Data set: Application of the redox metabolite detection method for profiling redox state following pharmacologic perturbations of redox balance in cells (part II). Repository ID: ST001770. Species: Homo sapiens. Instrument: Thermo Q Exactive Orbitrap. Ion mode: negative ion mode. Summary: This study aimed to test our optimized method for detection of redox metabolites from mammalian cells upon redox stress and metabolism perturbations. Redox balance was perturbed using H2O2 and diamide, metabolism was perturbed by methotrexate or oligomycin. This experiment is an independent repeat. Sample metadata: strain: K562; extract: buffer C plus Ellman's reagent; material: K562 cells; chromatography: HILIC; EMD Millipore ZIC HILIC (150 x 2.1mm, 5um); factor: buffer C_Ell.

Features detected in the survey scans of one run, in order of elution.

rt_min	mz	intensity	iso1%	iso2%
0.11	81.046	7.3e5	-	-
0.13	115.076	4.3e5	-	-
0.21	128.035	5.5e5	-	-
0.31	81.046	6.6e5	-	-
0.38	115.076	4.0e5	-	-
0.46	100.986	3.8e5	-	-
0.46	121.030	2.9e5	-	-
0.68	100.986	3.9e5	-	-
0.76	128.035	4.9e5	-	-
0.81	117.929	7.3e5	7	-
0.81	146.966	4.0e5	-	-
0.81	115.077	3.9e5	-	-
0.81	138.911	3.1e5	-	-
0.81	114.934	3.0e5	-	-
0.81	178.903	2.3e5	-	-
0.81	244.875	1.9e5	-	-
0.81	216.854	1.8e5	-	-
0.81	118.927	1.6e5	-	-
0.81	86.000	1.2e5	-	-
0.81	256.846	1.2e5	-	-
0.81	133.945	9.9e4	-	-
0.81	284.868	9.9e4	15	-
0.81	156.921	9.7e4	-	-
0.81	201.906	9.5e4	-	-
0.81	260.849	7.8e4	-	-
0.81	278.828	7.4e4	-	-
0.81	161.914	6.7e4	-	-
0.82	316.891	9.0e4	-	-
0.83	81.046	7.1e5	-	-
0.83	194.906	6.9e5	-	-
0.86	121.030	3.0e5	-	-
0.88	143.108	6.9e5	-	-
0.88	290.945	8.4e4	-	-
0.93	121.030	3.3e5	-	-
0.93	89.024	2.4e5	-	-
0.98	81.046	7.1e5	-	-
0.98	143.916	8.0e4	-	-
1.01	195.906	1.2e5	-	-
1.04	151.040	9.7e4	-	-
1.11	136.892	1.4e5	-	-
1.26	100.986	3.9e5	-	-
1.26	122.968	3.3e5	-	-
1.37	128.035	5.8e5	-	-
1.41	118.005	1.8e5	-	-
1.44	81.046	7.5e5	-	-
1.48	117.929	3.9e5	-	-
1.48	135.971	3.0e5	-	-
1.51	143.108	7.2e5	-	-
1.51	416.843	7.1e4	-	-
1.51	400.869	6.8e4	-	-
1.55	377.984	7.4e4	-	-
1.59	426.969	1.0e5	-	-
1.62	885.555	9.4e5	-	-
1.62	91.022	9.0e5	-	-
1.62	883.540	5.5e5	46	-
1.62	861.556	5.3e5	-	-
1.62	134.895	4.4e5	-	-
1.62	788.550	4.0e5	-	-
1.62	465.305	1.2e5	47	-
1.62	463.265	1.0e5	-	-
1.62	379.753	9.2e4	-	-
1.62	393.770	8.5e4	-	-
1.62	429.374	6.9e4	-	-
1.66	742.543	7.7e5	39	-
1.66	746.517	5.9e5	-	-
1.66	722.518	5.5e5	-	-
1.66	536.505	5.3e5	33	-
1.66	760.519	5.0e5	29	-
1.66	764.527	4.5e5	-	-
1.66	714.512	4.0e5	-	-
1.66	287.143	3.3e5	-	-
1.66	365.343	3.1e5	22	-
1.66	785.490	3.1e5	-	-
1.66	787.541	2.4e5	-	-
1.66	833.519	2.4e5	-	-
1.66	720.501	2.3e5	-	-
1.66	823.586	1.8e5	-	-
1.66	595.363	1.7e5	56	-
1.66	327.181	1.4e5	-	-
1.66	635.419	1.3e5	-	-
1.66	337.311	1.3e5	-	-
1.66	672.500	1.2e5	-	-
1.66	367.359	1.2e5	-	-
1.66	240.059	9.7e4	-	-
1.66	354.205	9.4e4	-	-
1.66	609.344	9.3e4	-	-
1.66	381.232	9.1e4	-	-
1.66	585.417	7.8e4	-	-
1.66	321.211	7.5e4	-	-
1.66	254.221	5.8e4	-	-
1.68	325.166	8.3e5	-	-
1.68	674.440	2.7e5	-	-
1.68	641.409	1.0e5	-	-
1.68	601.375	1.0e5	-	-
1.69	771.510	1.0e6	35	-
1.69	129.056	9.1e5	-	-
1.69	641.445	6.8e5	52	7
1.69	87.839	6.8e5	-	-
1.69	852.518	6.4e5	52	-
1.69	89.280	6.0e5	-	-
1.69	89.279	5.1e5	-	-
1.69	239.060	4.9e5	-	-
1.69	87.837	4.9e5	-	-
1.69	844.576	4.8e5	-	-
1.69	167.071	4.3e5	-	-
1.69	825.495	4.2e5	56	-
1.69	775.469	4.1e5	-	-
1.69	806.559	4.0e5	-	-
1.69	866.496	3.9e5	57	-
1.69	716.527	3.9e5	38	-
1.69	89.392	3.2e5	-	-
1.69	397.227	3.1e5	-	-
1.69	313.079	3.1e5	-	-
1.69	463.344	3.0e5	38	-
1.69	185.082	2.9e5	-	-
1.69	675.451	2.8e5	57	-
1.69	839.478	2.8e5	-	-
1.69	817.515	2.7e5	-	-
1.69	870.591	2.6e5	-	-
1.69	89.390	2.6e5	-	-
1.69	787.505	2.6e5	-	-
1.69	422.231	2.5e5	-	-
1.69	894.593	2.5e5	-	-
1.69	337.205	2.4e5	-	-
1.69	407.365	2.4e5	-	-
1.69	274.125	2.3e5	-	-
1.69	633.368	2.0e5	47	-
1.69	272.119	1.9e5	-	-
1.69	280.135	1.9e5	41	-
1.69	671.468	1.8e5	31	-
1.69	698.562	1.8e5	-	-
1.69	127.040	1.8e5	-	-
1.69	505.353	1.6e5	-	-
1.69	223.098	1.3e5	-	-
1.69	88.063	1.3e5	-	-
1.69	623.420	1.2e5	-	-
1.69	627.428	1.2e5	-	-
1.69	311.296	1.2e5	-	-
1.69	339.327	1.1e5	-	-
1.69	619.388	1.1e5	-	-
1.69	307.156	1.1e5	-	-
1.69	669.440	1.1e5	-	-
1.69	508.474	9.4e4	-	-
1.69	646.456	9.4e4	-	-
1.69	477.323	8.6e4	-	-
1.69	585.344	7.8e4	-	-
1.69	633.439	7.1e4	-	-
1.69	529.305	7.1e4	-	-
1.71	353.201	4.4e5	-	-
1.71	659.455	3.0e5	54	-
1.71	688.420	2.4e5	-	-
1.71	685.436	6.6e4	-	-
1.73	309.174	8.9e5	-	-
1.73	603.355	4.9e5	-	-
1.73	673.437	4.8e5	-	-
1.73	297.153	4.7e5	-	-
1.73	842.561	4.5e5	-	-
1.73	817.479	4.2e5	66	-
1.73	655.424	4.2e5	59	-
1.73	735.508	4.2e5	-	-
1.73	866.562	4.1e5	-	-
1.73	717.426	3.5e5	-	-
1.73	673.485	3.5e5	-	-
1.73	849.610	3.0e5	-	-
1.73	534.489	3.0e5	45	-
1.73	804.581	2.8e5	-	-
1.73	689.430	2.6e5	56	-
1.73	259.111	2.1e5	-	-
1.73	700.533	1.8e5	-	-
1.73	619.425	1.7e5	-	-
1.73	588.400	1.7e5	-	-
1.73	441.253	1.7e5	-	-
1.73	438.991	1.6e5	-	-
1.73	334.312	1.5e5	-	-
1.73	591.391	1.5e5	-	-
1.73	326.170	1.5e5	-	-
1.73	644.601	1.2e5	-	-
1.73	343.177	1.1e5	-	-
1.73	393.349	1.0e5	-	-
1.73	267.233	1.0e5	-	-
1.73	238.128	9.7e4	-	-
1.73	605.368	9.4e4	-	-
1.75	269.249	3.1e5	-	-
1.77	806.596	5.2e5	51	-
1.77	868.576	5.0e5	-	-
1.77	326.188	3.6e5	-	-
1.77	699.500	3.2e5	-	-
1.77	509.289	3.2e5	-	-
1.77	297.244	2.6e5	-	-
1.77	645.453	2.5e5	-	-
1.77	259.985	2.5e5	-	-
1.77	91.178	2.5e5	-	-
1.77	293.143	2.1e5	-	-
1.77	309.280	1.9e5	-	-
1.77	845.581	1.8e5	-	-
1.77	688.496	1.7e5	-	-
1.77	288.016	1.7e5	-	-
1.77	281.125	1.5e5	-	-
1.77	305.976	1.4e5	-	-
1.77	281.176	1.2e5	-	-
